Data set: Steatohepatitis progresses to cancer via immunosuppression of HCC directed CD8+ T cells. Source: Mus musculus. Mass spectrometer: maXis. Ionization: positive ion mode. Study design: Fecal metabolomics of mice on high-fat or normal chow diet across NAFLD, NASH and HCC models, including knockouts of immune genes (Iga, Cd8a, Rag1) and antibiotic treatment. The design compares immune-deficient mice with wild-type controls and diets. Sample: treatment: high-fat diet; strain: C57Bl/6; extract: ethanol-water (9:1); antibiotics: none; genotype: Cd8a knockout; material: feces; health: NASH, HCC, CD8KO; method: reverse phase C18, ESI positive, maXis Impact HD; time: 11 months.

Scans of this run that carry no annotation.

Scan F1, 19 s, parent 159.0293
strong (>30%): 159.0293
medium (5-30%): 101.0599
weak (<5%): 113.0705 83.0510 114.0550 115.0829 100.0795 116.0670 143.1584 147.1141 124.0404 146.1868 116.0895 85.0188

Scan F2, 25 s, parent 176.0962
strong (>30%): 176.0975 130.0505 159.0766 130.0874 84.0449
medium (5-30%): 113.0707 160.0802 158.0806 129.1029 118.0892 131.0408
weak (<5%): 85.0287 116.0721 149.0142

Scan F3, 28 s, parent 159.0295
strong (>30%): 159.0307
medium (5-30%): 113.9658 113.0718 102.0633 147.1152 98.9569 153.0414 105.9845 84.0472 114.0859 98.9772 129.0777
weak (<5%): 137.0027 140.0455

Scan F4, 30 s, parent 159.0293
strong (>30%): 159.0299
medium (5-30%): 113.0693 100.0742 109.0244 130.0883
weak (<5%): 116.0707 86.0872 114.0506 116.9808 101.0709 141.9617 123.1170 114.0871

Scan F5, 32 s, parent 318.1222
strong (>30%): 137.0463 182.0827 316.1409
medium (5-30%): 136.0769 165.0574 132.1056 188.0723 189.1258 86.0974 120.0822 316.0938 316.1963 138.0493 166.0874

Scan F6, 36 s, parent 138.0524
strong (>30%): 138.0513
medium (5-30%): 121.0414 109.0645 119.0471 120.0480 121.0615 104.0332

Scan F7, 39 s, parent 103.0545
strong (>30%): 103.0552
medium (5-30%): 77.0373

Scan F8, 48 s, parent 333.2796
strong (>30%): 166.0885 120.0807
medium (5-30%): 333.2805 331.2625 331.1922 167.0914 116.0711 186.0997 171.0851 157.1027 316.1505 147.0373 281.1496
weak (<5%): 200.1328

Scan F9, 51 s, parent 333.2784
strong (>30%): 166.0901 120.0818
medium (5-30%): 331.2601 167.0940 201.1245 157.1346 170.1030 331.1880 173.1318 86.0950 233.1164 186.1189 187.1058 232.1045

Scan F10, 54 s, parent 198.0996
strong (>30%): 181.1327 173.9913 132.9610 155.9819 98.9757
medium (5-30%): 165.0462 156.0841 153.9800 115.0551 119.0861 137.1098 181.0614 163.0564 82.0738

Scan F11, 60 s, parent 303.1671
strong (>30%): 285.2806 303.1689 113.0615 110.0712 257.2468 285.1531 286.1431
medium (5-30%): 133.0602 185.0888 204.1001 215.1050 137.0478 187.0139 124.0402

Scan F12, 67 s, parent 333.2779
strong (>30%): 166.0876 120.0818
medium (5-30%): 333.2815 167.0900 331.2047 331.2641 159.0816
weak (<5%): 121.0876 243.1324 226.0878 185.1297 201.1229 117.0769 171.1189

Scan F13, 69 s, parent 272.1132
strong (>30%): 272.1138
medium (5-30%): 255.1355 173.0932 155.0795 140.0731 156.0693 130.1144 137.0471 185.0976 116.0687 157.1373 128.0678 173.0658 250.1542

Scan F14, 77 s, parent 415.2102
strong (>30%): 204.0875 250.1305 186.0777
medium (5-30%): 126.0535 166.0852 120.0803 137.0444 251.1384 168.0673 413.1874 187.0881 253.1220 138.0500 145.0715

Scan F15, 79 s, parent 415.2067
strong (>30%): 204.0900 250.1328 137.0482 166.0886
medium (5-30%): 120.0828 138.0579 144.0654 126.0537 186.0753 187.1104 94.1042 413.1959 171.1461 258.1857

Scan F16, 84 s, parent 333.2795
strong (>30%): 166.0891 331.2656 120.0814 333.2776 199.1456
medium (5-30%): 173.1282 299.1649 317.1743 150.0652 161.1356 199.1634 119.0894 287.1576 331.1648

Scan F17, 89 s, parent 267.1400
strong (>30%): 152.0599 120.0821 267.1414 126.0557 204.0891
medium (5-30%): 261.1569 205.0912 136.0359 251.1328 122.1098 136.0839 220.1428 129.0961 127.0640

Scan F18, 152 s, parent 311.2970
strong (>30%): 120.0842 311.2945 116.0705 84.0814 247.2485 86.0967 130.0888 265.2518 165.0733 201.1243 263.2368 83.0839 309.1883 147.1182

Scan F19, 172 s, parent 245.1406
strong (>30%): 245.1396 86.0965 112.0758
medium (5-30%): 227.0899 213.8774 181.1247 237.1392 218.8006 229.1565 165.0898 163.1163 227.1245 239.1507 182.1533

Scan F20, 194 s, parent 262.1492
strong (>30%): 262.1492
medium (5-30%): 216.1428 86.0950 141.1251 120.0130 205.1065 245.1446 116.0694 139.1202 109.1041 173.1289 238.1273
weak (<5%): 111.1188 123.1159

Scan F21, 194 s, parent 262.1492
strong (>30%): 262.1489
medium (5-30%): 244.1281 129.9156 95.0884 120.0797 123.1182 109.0991 193.1434 112.0260 119.0873 129.0811 147.1153 180.0457 129.0355

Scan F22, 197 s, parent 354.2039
strong (>30%): 134.0949 120.0821 354.2064 116.0726 159.0961 142.0325 223.1120 227.1070
medium (5-30%): 352.2055 129.1027 340.2094 166.0872 221.1478 341.6744

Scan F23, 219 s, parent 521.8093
strong (>30%): 436.7559 150.0599 521.8092 120.0817 363.2221 171.1141 437.2593 363.7220 520.3080 318.1848 196.1353
medium (5-30%): 519.2773 185.0996 143.1200

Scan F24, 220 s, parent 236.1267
strong (>30%): 236.1252
medium (5-30%): 125.0916 119.0876 200.1720 219.1500 163.0472 174.0547 203.0632 230.1124 131.0442 156.0745 89.0576 150.0824 177.1293

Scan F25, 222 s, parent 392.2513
strong (>30%): 123.0804 392.2513 390.2363 390.2747 233.1662 293.2148 86.0958 116.0714 261.1625 229.1717 239.1688 171.1231 160.1197 211.1116

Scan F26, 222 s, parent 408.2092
strong (>30%): 353.2535 120.0826 406.2229 389.2630 341.2606 390.2271 247.1461 371.2689 243.1749 131.0866 119.0834 190.1317 406.2752 391.2113

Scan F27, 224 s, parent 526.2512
strong (>30%): 150.0594
medium (5-30%): 213.1258 120.0814 133.0338 279.2363 86.0969 428.2839 151.0608 104.0526 128.0712 523.2695 524.2838 524.3152 116.0681

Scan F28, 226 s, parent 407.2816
strong (>30%): 353.2478 371.2585 389.2692 237.1502 273.1841 159.1181
medium (5-30%): 119.0866 372.2621 133.1009 369.2466 185.1341 388.2080 354.2552 121.1040

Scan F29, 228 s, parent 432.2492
strong (>30%): 432.2491 308.1780 430.2466
medium (5-30%): 116.0693 154.0879 307.1698 301.1566 168.0671 263.1778 430.3144 148.0808 414.2358 126.0913 193.1019

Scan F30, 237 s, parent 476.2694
strong (>30%): 130.0509 476.2689
medium (5-30%): 474.2853 451.1661 329.2172 247.0865 351.1840 229.0763 209.1306 473.2783 132.1010
weak (<5%): 440.2515 462.2661 147.1168

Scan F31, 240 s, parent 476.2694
strong (>30%): 130.0517 476.2679
medium (5-30%): 451.1650 433.1574 474.2882 126.0225 84.0435 88.0395 329.2176 395.2979 462.2637 473.2519 293.2132 247.0897

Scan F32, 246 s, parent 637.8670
strong (>30%): 637.8688 227.1787
medium (5-30%): 199.1839 326.2434 86.0963 524.7823 425.3168 525.2853 636.3057 136.0766 588.3809 213.1266 635.3200 228.1791

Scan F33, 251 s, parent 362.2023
strong (>30%): 362.2018
medium (5-30%): 316.1946 268.1953 360.1786 107.0875 343.2094 307.1877 133.0312 288.1637 109.1027 222.1495 173.1312 150.0615 166.9784

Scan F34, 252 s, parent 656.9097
strong (>30%): 89.0598 656.9099 133.0856 655.3429 177.1136 87.0426
medium (5-30%): 655.2876 124.0847 268.1344 648.3919 102.0660 185.1283 164.1088 223.1675

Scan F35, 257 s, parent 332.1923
strong (>30%): 332.1915 315.1684 237.1566 219.1407 330.1346 131.0869 201.1288
medium (5-30%): 297.1876 269.1914 285.1850 314.1752 209.1596 181.1089 169.1060

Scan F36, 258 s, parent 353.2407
strong (>30%): 351.2283 169.1018 131.0886 333.2172 159.1201 109.1019 161.0993 133.0984 173.0965 317.2191 335.2145 336.2601 187.1527 319.2323

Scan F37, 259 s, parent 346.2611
strong (>30%): 346.2615
medium (5-30%): 283.1687 232.1611 267.1793 189.0903 293.2068 131.0877 284.1639 310.2163 291.1940 211.1430 344.2481 150.1313 284.2276

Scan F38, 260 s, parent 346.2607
strong (>30%): 346.2627
medium (5-30%): 327.2318 283.1727 344.2480 309.2040 160.1342 284.1838 253.1959 344.1593 133.1046 131.0858 323.1662 292.2257 328.2350

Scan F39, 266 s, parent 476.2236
strong (>30%): 214.0916 117.0381 361.1594 186.0974
medium (5-30%): 116.0704 362.1640 215.0949 333.1621 473.2448 95.0867 217.1320 97.0654 474.3364 359.1469

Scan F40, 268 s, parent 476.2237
strong (>30%): 214.0926 117.0381 361.1640 186.0958
medium (5-30%): 116.0726 476.2256 136.0778 279.1349 213.1273 474.3438 473.3095 280.1374 275.2048 363.1611

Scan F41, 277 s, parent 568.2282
strong (>30%): 545.2092 527.2010 411.2251 429.2318
medium (5-30%): 447.2423 393.2094 528.1992 465.2562 546.2112 412.2277 430.2369 565.3954 529.2016 547.2026

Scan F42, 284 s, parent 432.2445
strong (>30%): 432.2431 146.0299 293.2100 228.1034
medium (5-30%): 414.2262 355.2633 239.1831 415.2415 429.2892 271.2108 430.2843 120.0869 332.2123 86.0973

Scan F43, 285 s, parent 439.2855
strong (>30%): 131.0711 439.2841 437.2642 387.2530 389.2665 437.2968
medium (5-30%): 195.1236 149.0964 93.0689 403.2243 353.2566 305.2245 422.2874 423.2682

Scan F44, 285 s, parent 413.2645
strong (>30%): 413.2701 411.2316
medium (5-30%): 131.0858 159.1187 395.2415 375.2215 411.2808 272.2106 393.2336 279.2307 293.2109 361.2393 377.2350 119.0831

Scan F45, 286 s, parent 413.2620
strong (>30%): 413.2665
medium (5-30%): 411.2627 171.1181 359.2217 279.2230 377.2347 135.1157 411.2035 93.0702 293.2190 157.1025 235.1331 172.1366 331.2262

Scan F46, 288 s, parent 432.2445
strong (>30%): 432.2414 146.0275 414.2323
medium (5-30%): 293.2159 315.1983 430.2486 395.2078 395.2420 139.1131 397.2580 193.1244 244.1380 381.3135 107.0868

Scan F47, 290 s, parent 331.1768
strong (>30%): 290.1488 299.1534
medium (5-30%): 283.1650 300.1594 329.1712 237.1687 317.1629 284.1764 157.1152 181.1040 245.1284 98.9757 296.6747 175.1166

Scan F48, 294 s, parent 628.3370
strong (>30%): 628.3334 302.1993
medium (5-30%): 174.0783 284.1887 303.2029 192.0889
weak (<5%): 626.3752 297.1670 285.1903 626.3470 123.0850 147.1221 344.2012 607.3819

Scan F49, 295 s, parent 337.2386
strong (>30%): 301.2185 319.2281
medium (5-30%): 137.1345 275.2030 320.2321 335.2458 265.2133 302.2239 187.1095 117.0719 321.2532 263.2015 189.1684 301.1874

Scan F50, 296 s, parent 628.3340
strong (>30%): 628.3339 302.2003
medium (5-30%): 174.0814 284.1897 192.0917 303.2034
weak (<5%): 626.3326 625.3481 609.3473 150.0811 373.2686 233.1211 362.2003 285.1863

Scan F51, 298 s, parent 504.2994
strong (>30%): 130.0512 501.3423
medium (5-30%): 504.3012 502.3338 502.2777 461.1913 155.0845 339.2418 84.0441 373.2765 355.2658 479.2007 485.3050 177.1001

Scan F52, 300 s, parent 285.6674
strong (>30%): 233.1339 260.1491 224.1282 272.1572 215.1227 206.1143 251.1413 252.1496 81.0699 242.1349
medium (5-30%): 161.1345 251.0977 191.1028 145.1030

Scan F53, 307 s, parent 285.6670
strong (>30%): 224.1254 260.1494 251.1442 242.1368 215.1231 233.1310 272.1589 263.1486 254.1507
medium (5-30%): 274.1632 206.1182 187.1027 159.1184 200.1176

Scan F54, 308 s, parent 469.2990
strong (>30%): 465.2516 447.2423 355.2640 437.2722 419.7715 410.2628 401.2565 466.2570 419.2637 429.2324
medium (5-30%): 373.2776 410.7620 428.2728 448.2450

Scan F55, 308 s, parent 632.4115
strong (>30%): 632.4150 465.2559 355.2693 373.2743 447.2446
medium (5-30%): 630.4007 411.2274 481.2469 614.3981 269.1925 409.2521 629.4125 225.1535 356.2603

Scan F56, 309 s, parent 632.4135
strong (>30%): 373.2763 355.2664 481.2473 632.4196 465.2551 356.2671 427.2185 447.2432 445.2302
medium (5-30%): 446.2383 429.2299 374.2773 463.2381 630.3788

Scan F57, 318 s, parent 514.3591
strong (>30%): 131.0721 497.3318 514.3561 189.1132
medium (5-30%): 247.1587 175.1436 498.3317 511.3231 121.1009 132.0728 512.3362 243.0781 512.2971 162.1126

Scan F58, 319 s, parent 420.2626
strong (>30%): 217.1443
medium (5-30%): 418.2658 199.1378 163.1093 287.2107 385.2330 125.0967 255.1614 387.2274 297.2075 113.0603 213.1263 191.1064 403.2434

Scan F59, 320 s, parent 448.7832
strong (>30%): 447.2427 446.2882 437.2754 429.2307 447.2778 446.7869 410.2755 411.2209 389.2744 355.2672
medium (5-30%): 416.2967 433.2981 430.2356 133.0983

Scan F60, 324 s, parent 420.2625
strong (>30%): 245.1393 273.1710 139.1129 371.2587 385.2236 227.1279 401.2357 403.2437 386.2227
medium (5-30%): 418.2652 295.1456 147.1195 163.1119 121.0981

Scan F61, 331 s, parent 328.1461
strong (>30%): 328.1455 298.1346
medium (5-30%): 268.1215 208.1016 238.1133 311.2906 309.2221 215.1100 202.1036 83.0838 125.0970 137.0995 231.1089 236.1692

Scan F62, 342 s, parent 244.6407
strong (>30%): 242.1392 233.1331 224.1274
medium (5-30%): 161.0777 215.1178 185.0519 183.1707 169.0801 225.1264 133.1069 190.0918 183.0739 129.0761 119.0899

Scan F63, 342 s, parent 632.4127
strong (>30%): 355.2652 465.2509 632.4150 447.2431 373.2782 356.2683 623.4042 429.2350
medium (5-30%): 623.9147 411.2231 430.2386 261.1867 630.4282 199.1514

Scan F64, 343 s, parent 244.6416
strong (>30%): 242.1375 224.1274 233.1302
medium (5-30%): 215.1211 206.1180 227.1358 174.0835 117.0707 159.1144 163.0749 177.0968 151.0818 225.1324 130.0992

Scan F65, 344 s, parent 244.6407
strong (>30%): 242.1413 224.1283 233.1335
medium (5-30%): 107.0874 170.0791 215.1204 225.1358 206.1154 234.1329 242.1723 198.2229 138.0548 198.1463 171.1249

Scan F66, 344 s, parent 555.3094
strong (>30%): 555.3109
medium (5-30%): 131.0715 455.3122 333.2073 166.0877 85.0285 189.1158 133.1053
weak (<5%): 130.0896 357.2709 456.3190 105.0709 520.3416 189.1659

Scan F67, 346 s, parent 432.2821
strong (>30%): 432.2834 413.3058
medium (5-30%): 430.3070 415.3083 199.1569 397.2746 395.2463 353.2359 139.0519 430.2298 397.3116 416.3227 159.1199 305.2245

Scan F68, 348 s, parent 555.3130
strong (>30%): 555.3091
medium (5-30%): 553.3431 455.3181 131.0686 85.0273 552.3218 538.3619 166.0869 120.0845 520.3414 333.2080 456.3182 149.1010 263.2038

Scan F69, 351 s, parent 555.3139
strong (>30%): 555.3103 166.0878
medium (5-30%): 553.3382 455.3190 553.3845 552.3732 552.3165 131.0905 456.3231 131.0715 521.3447 229.1572 357.2819 538.3442

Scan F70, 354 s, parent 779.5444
strong (>30%): 357.2809 387.2553
medium (5-30%): 369.2445 388.2591 389.2676 358.2841 355.2698 373.2736 161.1340 311.2024 370.2462 375.2914 221.1557 135.1158

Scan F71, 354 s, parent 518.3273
strong (>30%): 518.3270 449.2605
medium (5-30%): 467.2687 477.2563 413.2447 468.2713 432.2585 516.3508 195.1235 496.2704 501.3143 515.2657 431.2499 191.1449

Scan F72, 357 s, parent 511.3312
strong (>30%): 509.3178 508.3354 508.2856 459.3047 279.2289 493.3324
medium (5-30%): 473.3260 475.3430 457.3338 121.0677 490.3167 509.3841 99.0804 219.1388

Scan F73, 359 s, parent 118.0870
strong (>30%): 118.0863
medium (5-30%): 100.0757

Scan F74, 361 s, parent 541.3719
strong (>30%): 162.1142 539.3729 506.3277 489.3349 505.2764 507.3246 538.3471 539.3232 151.1159 173.1352 539.3010 147.1196 307.2774 525.3203

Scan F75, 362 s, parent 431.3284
strong (>30%): 377.3047 413.3099 395.3132 429.2664 359.2948
medium (5-30%): 137.0476 133.0666 378.3091 415.3164 414.3125 297.1308 243.1623 119.0865 237.1858

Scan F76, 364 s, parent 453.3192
strong (>30%): 453.3221
medium (5-30%): 451.3006 107.0842 415.3006 155.1089 305.2464 433.3012 265.1807 259.1726 289.2108 417.3046 207.1071 98.1114 357.2706

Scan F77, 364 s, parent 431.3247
strong (>30%): 413.3054 377.3079 395.3171 359.2959 133.0642
medium (5-30%): 297.1320 414.3130 229.1443 127.1134 396.3052 131.0869 415.3179 429.2795 147.1180

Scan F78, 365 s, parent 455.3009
strong (>30%): 455.2974 453.3189
medium (5-30%): 453.1867 439.2688 279.2279 229.1582 277.2185 421.2657 452.2940 165.0938 438.2325 405.2665 217.1276 403.2459

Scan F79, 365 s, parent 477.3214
strong (>30%): 477.3225 475.3040 457.3318 474.3275 235.1775 311.2070
medium (5-30%): 441.3072 440.3141 81.0705 119.0861 193.1256 461.3208 223.1724 201.1692

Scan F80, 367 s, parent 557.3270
strong (>30%): 557.3270
medium (5-30%): 335.2250 184.0745 555.3181 390.2778 542.3304 362.2325 554.3885 555.3691 145.1053 554.3568 344.2223 85.0282 519.3282

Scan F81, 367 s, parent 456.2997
strong (>30%): 454.3185 453.3275 439.2733 421.2656 454.2554 453.2939 85.0269 395.2978 131.0889 191.1090 157.1004 422.2475 241.1861 283.1624

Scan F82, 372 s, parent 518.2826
strong (>30%): 495.2667 431.2485 449.2578 467.2730 413.2386 355.2639
medium (5-30%): 395.2332 502.3260 496.2716 432.2474 515.3574 391.2931 516.3342 516.3647

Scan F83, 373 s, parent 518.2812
strong (>30%): 495.2671 431.2473 413.2386 467.2736
medium (5-30%): 449.2603 496.2697 515.3041 353.2404 395.2254 355.2670 515.3639 414.2469 371.2553 468.2796

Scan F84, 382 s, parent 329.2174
strong (>30%): 311.2082 311.2978 329.2154 265.2549
medium (5-30%): 293.2093 135.1166 123.1166 277.2089 147.0833 327.2519 121.1021 175.1508 227.1262 234.1081

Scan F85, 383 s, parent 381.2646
strong (>30%): 381.2600
medium (5-30%): 379.2446 365.2798 363.2872 379.2117 347.2341 191.1846 379.2871 319.2499 327.2338 227.1544 315.2293 167.1091 91.0535

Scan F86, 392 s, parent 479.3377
strong (>30%): 477.3268 479.3363 459.3117 461.3187 279.2325 477.2688 474.8216 401.3100 443.3175 119.0876 462.3407 361.2377 189.1274 305.2455

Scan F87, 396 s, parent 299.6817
strong (>30%): 256.1558 265.1577 280.2654 238.1426
medium (5-30%): 274.1579 247.1497 270.1656 277.1779 268.1664 232.1369 215.1203 215.1460 135.0829 159.1200

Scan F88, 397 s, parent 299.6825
strong (>30%): 256.1534 265.1592 247.1548 224.1261 257.1573 280.2680
medium (5-30%): 286.1749 147.1194 281.1570 191.8025 142.1389 240.2737 137.0943 269.1606

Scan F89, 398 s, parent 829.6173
strong (>30%): 401.3071 383.2976 357.2805 402.3088 419.3170
medium (5-30%): 355.2639 384.3012 337.2555 420.3207 307.2657 159.1180 319.2428 437.3305 161.1359

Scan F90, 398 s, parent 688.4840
strong (>30%): 688.4843 131.0706
medium (5-30%): 621.4198 671.4551 189.1143 175.1364 357.2775 672.4644 132.0785 277.2132 686.4609 355.2614 117.0934 686.4004

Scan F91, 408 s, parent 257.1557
strong (>30%): 246.1513 234.1377 225.1357
medium (5-30%): 237.1463 95.0882 255.1535 237.0831 81.0694 233.1331 123.1197 207.1167 231.0860 231.7485 235.1428
